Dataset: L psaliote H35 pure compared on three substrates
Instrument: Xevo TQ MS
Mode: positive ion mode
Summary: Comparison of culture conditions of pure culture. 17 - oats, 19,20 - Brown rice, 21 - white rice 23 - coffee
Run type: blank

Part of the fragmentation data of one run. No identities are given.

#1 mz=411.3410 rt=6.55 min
109.0682 (100), 109.1014 (59), 135.1114 (50), 148.1198 (57), 159.1226 (69), 163.1111 (51), 173.1042 (71), 242.0836 (70), 257.1828 (63), 273.0626 (76), 353.3186 (49), 367.1104 (69), 393.3546 (58), 394.3458 (68)

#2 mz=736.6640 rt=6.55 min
597.4818 (3), 599.5028 (100)

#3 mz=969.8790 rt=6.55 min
291.1912 (69), 353.1731 (26), 353.2200 (66), 353.2436 (30), 467.3633 (36), 619.4760 (23), 639.4921 (100), 641.5169 (48), 673.5029 (90), 673.6536 (34), 687.4771 (32), 688.4838 (73), 880.6425 (24), 967.7205 (55)

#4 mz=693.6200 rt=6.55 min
99.0841 (12), 381.2987 (10), 401.2177 (40), 414.3291 (12), 437.2535 (14), 437.3275 (29), 470.1602 (10), 513.2820 (15), 549.3397 (17), 551.5024 (100), 552.5089 (53), 553.5156 (12), 647.2251 (23), 674.6376 (18)

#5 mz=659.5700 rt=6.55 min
319.2230 (52), 376.2622 (64), 551.3328 (85), 607.3853 (100), 619.4630 (85)

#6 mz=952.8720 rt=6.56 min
253.1244 (18), 339.2473 (26), 483.3807 (20), 653.4928 (47), 654.4676 (52), 655.4951 (100), 656.4996 (49), 657.4972 (47), 669.4716 (32), 671.4856 (72), 672.4813 (38), 673.4728 (19), 673.5019 (78), 950.7118 (25)

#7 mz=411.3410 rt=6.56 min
69.0759 (43), 95.0888 (64), 126.9705 (92), 149.1318 (69), 177.1128 (56), 191.1822 (69), 195.0635 (44), 205.0503 (47), 217.1591 (67), 259.0458 (57), 275.2752 (100), 315.1133 (44), 345.1485 (85), 393.3711 (52)

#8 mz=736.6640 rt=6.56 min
599.5033 (100)

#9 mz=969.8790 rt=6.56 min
353.2302 (82), 353.2502 (53), 354.2300 (56), 639.5084 (45), 641.5108 (36), 643.4662 (27), 656.4943 (30), 673.5060 (50), 687.4816 (100), 697.4739 (29), 743.5389 (22), 826.6287 (21), 827.5241 (22), 967.7039 (49)

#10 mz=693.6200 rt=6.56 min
187.1492 (15), 381.2952 (77), 437.2185 (17), 437.3284 (24), 521.1653 (44), 525.3006 (12), 551.4613 (35), 551.5082 (100), 552.5142 (87), 553.5011 (18), 599.5043 (16), 653.4539 (54), 661.5261 (15), 685.0953 (25)

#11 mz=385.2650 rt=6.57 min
95.0818 (73), 133.1056 (98), 257.0959 (100)

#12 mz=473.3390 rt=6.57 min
307.1082 (1), 313.2776 (1), 363.1733 (1), 465.0332 (1), 473.3437 (100)

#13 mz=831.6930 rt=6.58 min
184.0615 (21), 184.0753 (100), 239.1231 (22), 379.1890 (18), 521.3047 (52), 548.3998 (18), 550.3357 (37), 551.3524 (40), 551.3713 (24), 659.5237 (19), 787.4455 (20), 802.5650 (23), 815.9486 (20), 831.6880 (28)

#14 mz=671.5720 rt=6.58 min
243.2171 (55), 275.2111 (40), 319.2275 (57), 333.2375 (57), 361.2775 (41), 417.2587 (41), 572.4081 (41), 613.4877 (100), 629.3789 (32), 631.4730 (95), 633.4453 (54), 633.5607 (32), 641.5026 (89), 654.4834 (33)

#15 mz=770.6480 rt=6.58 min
86.0947 (10), 184.0732 (100), 601.5128 (12), 602.5318 (4)

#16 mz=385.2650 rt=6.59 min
384.3716 (1), 385.1455 (20), 385.2343 (1), 385.2930 (100), 385.3400 (1), 385.3851 (1)

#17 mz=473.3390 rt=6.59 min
155.0734 (1), 203.1817 (1), 261.1238 (1), 281.1158 (1), 307.1169 (1), 309.0942 (1), 313.2719 (1), 363.1696 (2), 364.1824 (1), 429.1049 (1), 431.1245 (1), 431.7798 (1), 456.3718 (2), 473.3451 (100)

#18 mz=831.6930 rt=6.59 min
184.0769 (57), 415.1947 (23), 499.3117 (15), 504.0360 (14), 517.3159 (14), 519.3547 (22), 521.3092 (100), 521.5251 (18), 522.3123 (23), 551.3536 (50), 619.4695 (25), 641.5168 (37), 745.5102 (17), 800.5829 (15)

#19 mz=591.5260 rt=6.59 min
95.0840 (62), 149.1192 (100), 165.1719 (34), 253.2547 (46), 262.2448 (34), 262.2596 (83), 310.3165 (37), 313.2800 (61), 314.2704 (65), 335.2589 (35), 526.1960 (34), 547.1904 (41), 551.5996 (71), 589.3828 (59)

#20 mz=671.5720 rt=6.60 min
261.1213 (64), 314.2748 (75), 319.2283 (52), 339.2820 (44), 389.2639 (59), 417.2726 (45), 501.2067 (83), 584.4155 (68), 613.4731 (100), 631.4679 (76), 633.4684 (53), 641.4840 (71), 653.4249 (64), 658.5110 (44)

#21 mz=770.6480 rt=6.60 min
86.0972 (7), 125.0005 (9), 184.0730 (100), 185.0793 (5), 417.3414 (3), 563.4755 (3), 598.5003 (4), 601.5115 (13), 602.5214 (10), 602.5450 (4)

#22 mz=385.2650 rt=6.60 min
109.1108 (40), 121.0986 (29), 145.1024 (30), 147.1163 (42), 155.0718 (33), 202.1691 (29), 215.8584 (100), 262.2693 (29), 283.2575 (38), 287.2700 (31), 303.2996 (43), 369.2379 (37)

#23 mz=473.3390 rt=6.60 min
155.0396 (1), 163.1116 (2), 185.1398 (2), 310.2643 (3), 313.2661 (2), 363.1745 (3), 386.1027 (2), 389.1977 (2), 405.1130 (3), 429.1150 (2), 431.1382 (2), 456.2094 (1), 458.2814 (3), 473.3434 (100)

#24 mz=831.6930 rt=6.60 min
69.0691 (11), 184.0717 (41), 380.1345 (27), 501.4150 (14), 503.3659 (14), 521.3044 (100), 522.3109 (19), 523.3171 (17), 551.3555 (79), 552.3758 (27), 627.4665 (13), 637.4213 (16), 813.5443 (66), 829.7248 (16)

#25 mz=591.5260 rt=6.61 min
121.1008 (63), 173.1016 (47), 221.1308 (40), 262.2532 (100), 295.2225 (75), 308.2912 (55), 309.2978 (51), 315.2655 (35), 317.2357 (32), 457.3026 (70), 547.1755 (36), 548.1938 (52), 548.5799 (35), 584.7076 (98)

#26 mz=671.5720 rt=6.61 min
95.0869 (46), 165.1220 (46), 223.1516 (100), 227.1802 (78), 243.2105 (44), 261.2188 (63), 315.1923 (34), 333.2400 (75), 417.2556 (90), 521.4627 (37), 546.3772 (48), 629.4243 (36), 630.5323 (41), 633.4376 (55)

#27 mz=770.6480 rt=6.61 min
86.0971 (7), 98.9863 (4), 125.0013 (6), 184.0722 (100), 520.3373 (6), 601.5163 (15), 602.5143 (3), 770.6411 (4)

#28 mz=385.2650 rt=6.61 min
83.0849 (71), 123.1164 (65), 135.1112 (62), 160.1192 (74), 163.1517 (71), 203.1730 (100), 233.2258 (62), 257.1137 (89), 274.2639 (62), 282.2894 (76), 290.1795 (76), 301.2137 (62), 343.0132 (85), 383.0776 (94)

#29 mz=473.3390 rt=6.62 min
95.0828 (2), 157.0402 (4), 173.0164 (2), 235.0282 (2), 249.0349 (2), 251.0481 (2), 304.8980 (2), 309.0959 (3), 333.2635 (2), 363.1567 (4), 363.1869 (2), 405.1069 (4), 420.2356 (2), 473.3421 (100)

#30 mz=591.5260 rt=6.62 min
93.0675 (36), 98.9859 (32), 170.9980 (24), 173.1301 (21), 245.2269 (22), 262.2508 (19), 263.2499 (24), 308.2931 (27), 309.3256 (21), 321.1071 (30), 395.3319 (27), 421.2140 (28), 547.1800 (24), 591.5197 (100)

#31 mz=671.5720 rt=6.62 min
133.0825 (71), 229.1373 (35), 304.2259 (37), 334.2523 (88), 391.1800 (34), 394.3136 (39), 476.4166 (38), 585.4036 (41), 613.4900 (73), 631.4211 (100), 633.4421 (56), 633.4741 (40), 633.5654 (36), 671.5698 (80)

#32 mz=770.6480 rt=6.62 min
86.0971 (4), 184.0729 (100), 185.0787 (6), 228.1638 (3), 379.3020 (4), 489.3136 (4), 489.3697 (4), 601.5215 (15), 602.5253 (16)

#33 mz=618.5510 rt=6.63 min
81.0698 (30), 95.0843 (53), 97.0997 (43), 107.0847 (36), 135.1199 (59), 147.1183 (54), 261.2170 (100), 279.2320 (82), 315.2261 (40), 335.2553 (43), 339.2994 (37), 359.3039 (33), 600.4896 (72), 602.4980 (67)

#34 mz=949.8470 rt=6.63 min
319.2238 (27), 351.2110 (61), 353.2240 (24), 354.2312 (37), 651.4479 (23), 653.4633 (34), 654.4689 (27), 655.4800 (40), 667.4604 (36), 669.4706 (100), 670.4811 (33), 671.4833 (30), 780.6175 (18), 933.1537 (17)

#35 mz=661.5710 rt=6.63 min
133.1096 (7), 228.9967 (12), 320.2188 (13), 333.1930 (6), 495.2619 (11), 495.2853 (11), 551.3305 (61), 552.3329 (11), 607.3911 (100), 607.5447 (8), 608.3723 (17), 608.4022 (34), 619.6488 (8), 659.5243 (55)

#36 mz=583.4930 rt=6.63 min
93.0684 (13), 178.1156 (35), 301.2122 (95), 302.2176 (39), 303.2247 (17), 313.2733 (10), 345.1555 (8), 471.2982 (100), 472.3163 (35), 473.1356 (10), 527.3574 (32), 527.3845 (11), 528.3553 (13), 539.2215 (10)

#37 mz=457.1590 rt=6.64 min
223.0970 (13), 272.2170 (17), 285.0898 (52), 285.1045 (31), 286.0857 (15), 290.1350 (15), 307.1054 (25), 311.1100 (44), 313.1753 (14), 363.1740 (95), 399.2297 (13), 411.1620 (100), 419.2316 (14), 447.4594 (14)

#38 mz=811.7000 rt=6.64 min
124.9987 (30), 502.3282 (17), 531.3704 (53), 531.4059 (17), 577.4615 (16), 599.5013 (46), 624.4990 (28), 630.6161 (18), 631.6262 (23), 638.4874 (100), 641.7852 (25), 648.5906 (32), 719.0181 (15), 785.5812 (17)

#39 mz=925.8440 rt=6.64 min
221.1529 (59), 311.2089 (48), 456.3023 (52), 493.3967 (44), 524.4320 (37), 631.4468 (52), 671.4816 (71), 756.5983 (38), 795.6075 (39), 875.7252 (55), 893.7182 (51), 906.7034 (100), 923.3003 (85), 923.6876 (50)

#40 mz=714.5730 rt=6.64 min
95.0845 (4), 147.1157 (3), 152.1544 (4), 168.1492 (3), 220.2163 (12), 335.1671 (3), 337.2682 (7), 573.4874 (100), 574.4897 (54), 575.5051 (44), 576.4887 (4), 576.5168 (5), 577.5091 (11), 687.5359 (4)

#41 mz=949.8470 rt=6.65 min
351.2142 (24), 353.2190 (24), 597.4477 (12), 621.4879 (13), 639.4938 (15), 653.4721 (100), 654.4709 (20), 655.4867 (49), 668.4534 (13), 669.4590 (33), 669.4878 (23), 670.4529 (13), 671.4814 (32), 861.6013 (12)

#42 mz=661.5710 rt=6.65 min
81.0181 (13), 179.1427 (8), 367.2010 (10), 419.1170 (17), 495.2699 (14), 551.3335 (40), 552.3340 (16), 597.5460 (11), 607.3892 (100), 608.3875 (32), 608.4089 (10), 643.4442 (14), 659.5146 (27), 659.5484 (12)

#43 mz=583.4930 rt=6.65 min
301.2151 (100), 302.2194 (10), 303.2309 (8), 307.2564 (7), 367.1294 (7), 411.3436 (10), 471.2991 (61), 472.2856 (9), 472.3100 (15), 473.2962 (6), 527.3624 (54), 528.3765 (16), 567.4791 (6), 583.4916 (7)

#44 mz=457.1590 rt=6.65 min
149.1049 (22), 283.2612 (11), 285.0944 (100), 286.0943 (19), 307.1105 (15), 308.1094 (10), 311.1130 (45), 326.3113 (20), 335.0147 (10), 363.1722 (10), 411.1579 (98), 412.1654 (12), 440.4193 (15), 452.8545 (20)

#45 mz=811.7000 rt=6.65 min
81.0643 (33), 159.1102 (48), 264.2663 (31), 321.2386 (44), 512.3954 (41), 529.3477 (100), 529.3930 (57), 531.3646 (27), 543.4897 (21), 638.4493 (25), 693.4654 (38), 757.8040 (27), 773.5784 (32), 775.6050 (46)

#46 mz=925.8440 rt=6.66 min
101.8749 (37), 317.1850 (40), 438.4055 (51), 584.3156 (48), 596.4720 (36), 617.4995 (68), 627.4600 (45), 629.4633 (100), 630.4815 (42), 631.4714 (37), 645.4352 (47), 672.4183 (60), 777.5065 (61), 815.6828 (56)

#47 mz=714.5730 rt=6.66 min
89.0788 (7), 481.3521 (4), 573.4850 (100), 574.4914 (35), 575.4711 (7), 575.5032 (20), 576.5052 (6), 577.5129 (13), 577.5438 (4), 669.2223 (4), 669.2470 (4), 675.4679 (4), 680.6044 (3), 714.5690 (4)

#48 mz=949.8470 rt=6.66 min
319.2348 (31), 547.4660 (23), 653.4640 (51), 653.4930 (51), 654.4755 (35), 655.4885 (94), 669.4628 (100), 670.4758 (77), 671.4765 (29), 672.5071 (27), 860.6115 (25), 861.6055 (41), 866.2228 (25), 891.1130 (24)

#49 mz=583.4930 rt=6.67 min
98.0582 (8), 223.1716 (6), 283.1985 (6), 301.2134 (100), 302.2078 (5), 302.2257 (10), 303.2322 (5), 305.2469 (11), 371.2273 (5), 415.2408 (6), 471.2987 (63), 474.3088 (10), 527.3679 (24), 528.3720 (20)

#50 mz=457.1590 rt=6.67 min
128.9937 (16), 223.0274 (17), 275.1075 (28), 285.0957 (100), 310.1539 (15), 311.1013 (16), 363.1755 (31), 411.1598 (87), 411.1828 (31), 415.2852 (30), 417.3239 (74), 421.2688 (14), 427.3628 (22), 428.3671 (22)

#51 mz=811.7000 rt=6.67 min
184.0742 (48), 401.2702 (35), 474.3790 (100), 484.3676 (36), 515.3768 (59), 529.3321 (70), 530.3979 (32), 531.4066 (62), 617.4614 (66), 632.6209 (35), 638.4822 (36), 756.5283 (54), 793.5818 (31), 809.5805 (39)

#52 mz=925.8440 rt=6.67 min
136.0697 (100), 263.2425 (28), 335.2255 (49), 355.0819 (27), 445.3699 (43), 493.3672 (40), 613.3818 (31), 635.5155 (32), 645.4288 (39), 670.4886 (40), 723.4462 (41), 875.7111 (55), 908.7040 (36), 925.8338 (46)

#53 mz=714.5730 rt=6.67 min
184.0732 (3), 201.1652 (3), 311.2417 (3), 476.3298 (7), 505.3614 (3), 515.3519 (5), 541.2280 (3), 573.4854 (100), 574.4885 (45), 575.5051 (42), 576.4959 (13), 577.5211 (19), 697.5875 (4), 714.5661 (4)

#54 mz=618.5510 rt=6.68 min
95.0833 (58), 147.1164 (53), 149.1352 (55), 159.1118 (54), 261.2221 (93), 263.2290 (41), 279.2309 (100), 318.2361 (30), 339.2896 (46), 341.3026 (30), 405.1824 (37), 520.4010 (56), 582.5110 (31), 599.4955 (51)

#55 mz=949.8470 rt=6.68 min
223.1317 (17), 337.2814 (33), 614.4378 (23), 637.4765 (21), 651.4553 (22), 652.4593 (24), 653.4753 (73), 654.4684 (69), 655.4852 (24), 669.4706 (100), 670.4699 (35), 670.5103 (19), 671.4908 (33), 933.1998 (22)

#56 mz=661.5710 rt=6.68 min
279.2213 (13), 447.3539 (8), 495.2752 (9), 496.2935 (7), 551.3256 (45), 552.3111 (14), 552.3394 (9), 607.3911 (100), 608.3680 (23), 608.3964 (11), 617.6616 (9), 620.4422 (8), 659.5082 (28), 659.5392 (19)

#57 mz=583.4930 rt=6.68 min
109.0983 (12), 133.0871 (4), 301.2125 (100), 302.2105 (4), 303.2211 (5), 305.2472 (20), 371.2298 (5), 415.2383 (9), 419.3176 (9), 471.3046 (19), 472.3072 (11), 527.3674 (21), 528.3495 (18), 564.5582 (5)

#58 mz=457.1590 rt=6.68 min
135.1179 (32), 177.0529 (36), 177.0740 (22), 251.0584 (21), 283.2620 (21), 285.0961 (84), 311.1082 (40), 363.1711 (57), 411.1491 (68), 411.1672 (100), 411.2286 (42), 418.4105 (32), 429.1213 (21), 439.1987 (25)

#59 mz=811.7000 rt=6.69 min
195.1020 (32), 319.2232 (47), 456.3217 (31), 515.3753 (33), 529.3564 (48), 532.3636 (44), 598.4620 (44), 629.4637 (61), 632.6310 (58), 638.4857 (100), 692.3571 (37), 793.6807 (35), 794.6445 (31), 809.5731 (37)

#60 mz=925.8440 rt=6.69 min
217.2079 (34), 351.2525 (50), 352.2639 (69), 413.2285 (47), 533.4083 (37), 598.5067 (41), 629.4517 (55), 629.4918 (36), 630.4916 (51), 645.4760 (100), 672.5135 (35), 802.5869 (36), 894.7186 (37), 923.6835 (91)

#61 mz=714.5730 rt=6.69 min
81.0700 (4), 105.0718 (11), 109.0979 (4), 177.1619 (6), 219.2174 (9), 245.1028 (8), 573.4843 (100), 574.4862 (20), 574.5191 (6), 575.5048 (24), 576.5036 (6), 576.5280 (5), 577.5295 (19), 714.5834 (11)

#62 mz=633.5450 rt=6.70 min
251.2342 (16), 253.2534 (19), 275.2302 (15), 293.2474 (16), 321.2403 (34), 337.2749 (16), 355.2611 (15), 491.1162 (13), 553.4943 (14), 586.2178 (20), 591.4987 (100), 592.4965 (71), 593.4084 (19), 594.4233 (16)

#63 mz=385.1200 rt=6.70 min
135.1150 (72), 135.1250 (28), 147.1139 (54), 149.1350 (33), 163.1474 (59), 178.1663 (76), 203.1798 (29), 257.0993 (59), 260.0545 (38), 265.0468 (29), 274.2601 (75), 300.2781 (100), 315.3093 (31), 350.3718 (32)

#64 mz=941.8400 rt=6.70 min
519.3918 (50), 599.4984 (48), 613.4471 (40), 620.3696 (50), 627.4551 (57), 629.4711 (71), 659.4293 (43), 683.5324 (42), 740.6008 (45), 762.5901 (40), 853.6019 (40), 853.6366 (54), 854.6138 (100), 907.7007 (45)

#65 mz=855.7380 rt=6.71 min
173.1390 (51), 312.1436 (46), 505.3815 (39), 559.3724 (42), 559.3968 (100), 573.3766 (53), 585.4095 (60), 598.3876 (39), 605.8019 (47), 637.4703 (55), 678.4630 (42), 716.5125 (47), 811.6039 (57), 835.5795 (48)

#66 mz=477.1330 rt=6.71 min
139.1147 (38), 155.0737 (36), 157.0493 (39), 187.1056 (35), 199.1302 (61), 289.1373 (42), 297.2043 (100), 305.0727 (62), 308.1153 (29), 311.1420 (44), 327.1581 (50), 417.2488 (30), 422.3312 (65), 475.3562 (30)

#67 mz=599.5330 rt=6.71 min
67.0562 (100), 81.0684 (62), 95.0849 (63), 106.0723 (68), 107.0864 (72), 119.0911 (79), 133.1055 (67), 149.1310 (59), 175.1479 (57), 263.2329 (93), 263.2499 (72), 319.2649 (42), 456.2284 (49), 525.4822 (47)

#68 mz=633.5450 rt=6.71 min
94.0655 (23), 166.1328 (14), 194.1168 (14), 309.0823 (14), 339.2853 (14), 377.2610 (17), 591.4929 (100), 591.5184 (17), 591.8641 (38), 592.4967 (20), 592.5223 (17), 593.5106 (17), 594.6527 (20), 617.5182 (17)

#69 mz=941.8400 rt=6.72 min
267.9220 (25), 275.1965 (31), 310.1391 (30), 351.2103 (100), 501.3401 (37), 541.6479 (34), 599.5132 (29), 611.4442 (35), 627.4720 (28), 647.4766 (35), 685.4633 (32), 740.5841 (52), 853.6157 (99), 923.7181 (31)

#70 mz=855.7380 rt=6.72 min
184.1438 (26), 275.2029 (63), 281.1711 (32), 295.2263 (26), 319.2235 (34), 340.2872 (28), 574.3608 (32), 637.4874 (32), 638.3602 (30), 655.4929 (34), 685.4560 (27), 687.4764 (100), 756.5654 (34), 845.7823 (34)

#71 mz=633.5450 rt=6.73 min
231.0949 (17), 261.2286 (14), 279.2197 (18), 313.2743 (13), 339.2917 (21), 372.1888 (17), 382.1545 (14), 425.3845 (14), 495.4528 (20), 521.4631 (12), 591.4891 (100), 592.5019 (71), 593.4941 (22), 619.5189 (13)

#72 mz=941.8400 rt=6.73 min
279.2295 (31), 318.2066 (60), 353.1581 (40), 491.3577 (35), 599.5018 (100), 613.4729 (42), 630.4688 (27), 642.4753 (61), 702.5074 (36), 741.5856 (52), 823.6306 (46), 853.6014 (58), 893.7479 (33), 925.5808 (41)

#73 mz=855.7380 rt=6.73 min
277.2081 (25), 279.2347 (24), 297.2709 (26), 319.1562 (26), 505.3767 (35), 559.3866 (39), 571.3793 (100), 575.3813 (28), 575.4008 (48), 576.4173 (29), 613.4440 (28), 819.6534 (23), 853.5503 (33), 853.9136 (25)

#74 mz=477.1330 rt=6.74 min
67.0502 (2), 147.1204 (2), 153.1267 (3), 155.0759 (12), 155.1041 (6), 157.0477 (4), 199.1001 (8), 213.0748 (3), 261.1122 (3), 305.0615 (11), 373.3079 (7), 408.1370 (3), 437.3036 (3), 477.1400 (100)

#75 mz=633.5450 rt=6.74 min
167.1426 (16), 250.2354 (6), 336.3297 (8), 337.2694 (9), 337.2920 (8), 339.2998 (9), 353.2775 (6), 376.2462 (31), 452.3072 (13), 491.3823 (7), 591.2246 (8), 591.4340 (7), 591.4940 (100), 592.5040 (35)

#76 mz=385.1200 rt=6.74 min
89.0565 (45), 148.1257 (35), 163.1496 (42), 177.1125 (35), 203.1759 (35), 216.1836 (38), 218.2000 (67), 249.2538 (32), 313.1844 (100), 326.9748 (43), 329.9667 (93), 343.0103 (52), 347.2487 (45), 383.3606 (35)

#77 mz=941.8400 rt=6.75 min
156.1098 (59), 347.2295 (56), 611.4725 (65), 641.4777 (100), 645.4387 (60), 648.4797 (78), 661.4756 (44), 684.4937 (47), 720.6090 (56), 835.6092 (58), 853.6096 (51), 854.6187 (49), 923.7164 (60), 924.6956 (73)

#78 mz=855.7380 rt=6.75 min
184.0743 (24), 262.2240 (21), 263.1437 (30), 318.2627 (26), 320.2377 (29), 543.3752 (24), 559.3991 (36), 575.3613 (31), 575.4150 (37), 576.5333 (100), 649.4075 (26), 669.5439 (20), 809.5298 (23), 853.5804 (37)

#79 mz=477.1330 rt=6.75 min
95.0885 (51), 173.0768 (55), 177.1074 (86), 239.1585 (52), 243.0730 (79), 263.2309 (76), 309.1126 (59), 310.0952 (83), 335.0289 (55), 404.9143 (90), 406.1178 (52), 409.1604 (52), 417.3705 (72), 431.1374 (100)

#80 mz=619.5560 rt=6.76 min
76.9479 (24), 79.0501 (23), 133.0989 (25), 147.1145 (24), 147.1219 (28), 165.1305 (26), 181.1576 (29), 245.2227 (33), 261.2235 (100), 279.2342 (33), 341.3094 (39), 475.9983 (32), 497.7013 (23), 578.4366 (27)

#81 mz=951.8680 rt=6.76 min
241.2083 (22), 619.5320 (18), 639.5014 (25), 653.4740 (48), 654.4732 (66), 655.4915 (100), 655.5193 (29), 671.4823 (63), 673.4659 (26), 673.4922 (24), 674.5050 (53), 840.6253 (26), 861.6403 (24), 949.7248 (54)

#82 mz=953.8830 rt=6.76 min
107.0868 (21), 637.4686 (19), 654.5103 (44), 655.4680 (49), 656.4921 (43), 657.5298 (21), 658.5134 (17), 671.4935 (33), 671.6169 (14), 673.4988 (98), 759.4920 (47), 787.6446 (14), 951.7074 (100), 951.7421 (44)

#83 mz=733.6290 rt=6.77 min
181.0414 (34), 223.1031 (25), 236.1487 (48), 241.1583 (21), 333.4102 (34), 353.2577 (59), 451.2961 (100), 474.3867 (35), 557.4486 (26), 591.4995 (74), 595.4628 (37), 673.5292 (34), 673.5490 (45), 731.5982 (28)

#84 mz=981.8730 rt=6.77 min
173.1255 (50), 269.1533 (41), 376.2086 (31), 546.7294 (56), 684.5057 (34), 685.4978 (38), 701.4645 (57), 780.5735 (32), 893.6222 (100), 893.6616 (59), 894.6492 (90), 895.6379 (61), 963.7318 (78), 981.8606 (38)

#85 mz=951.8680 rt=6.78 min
335.2273 (19), 337.2343 (21), 353.2389 (49), 642.2676 (21), 653.4761 (34), 654.4774 (28), 655.4881 (60), 656.4957 (59), 667.1459 (24), 669.4716 (24), 670.4698 (48), 671.4764 (97), 673.4996 (92), 949.6999 (100)

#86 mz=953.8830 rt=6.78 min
337.2337 (21), 353.2303 (27), 360.2415 (30), 654.4706 (38), 655.4834 (29), 656.4879 (35), 657.4816 (33), 657.5259 (23), 671.4833 (85), 672.4822 (73), 673.5036 (100), 674.4954 (46), 674.5134 (20), 951.7247 (61)

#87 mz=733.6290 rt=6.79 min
97.0634 (18), 173.1321 (18), 277.2021 (43), 325.1547 (17), 353.2867 (15), 365.1863 (16), 394.3157 (22), 451.2989 (28), 461.3571 (16), 474.3853 (45), 480.3488 (16), 580.2432 (18), 637.3700 (17), 673.5240 (100)

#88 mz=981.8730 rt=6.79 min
363.1916 (47), 499.3762 (100), 516.3424 (50), 559.3896 (78), 653.4572 (71), 669.4714 (55), 704.5128 (50), 758.5109 (68), 835.4639 (58), 893.6470 (64), 964.7491 (59), 965.7253 (49), 966.6906 (49), 981.8729 (100)

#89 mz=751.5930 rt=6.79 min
177.0578 (45), 187.1497 (100), 308.2346 (52), 337.2672 (49), 339.2901 (93), 397.3095 (53), 455.3417 (71), 471.3527 (48), 472.3572 (52), 472.4010 (51), 628.4337 (56), 635.4816 (62), 636.4691 (82), 734.5950 (56)

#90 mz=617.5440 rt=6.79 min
95.0851 (78), 149.0953 (82), 153.1304 (53), 205.1826 (64), 243.2130 (58), 247.2046 (86), 261.2189 (71), 279.2335 (51), 335.2611 (91), 341.3069 (55), 353.2647 (49), 478.3842 (44), 599.5096 (62), 601.5090 (100)

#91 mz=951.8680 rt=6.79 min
337.2250 (24), 353.2374 (30), 432.3391 (25), 557.4246 (42), 641.5002 (24), 653.4684 (58), 655.4991 (100), 656.4764 (30), 656.5168 (28), 670.4784 (41), 671.4839 (60), 673.4935 (65), 674.5064 (36), 949.7156 (44)
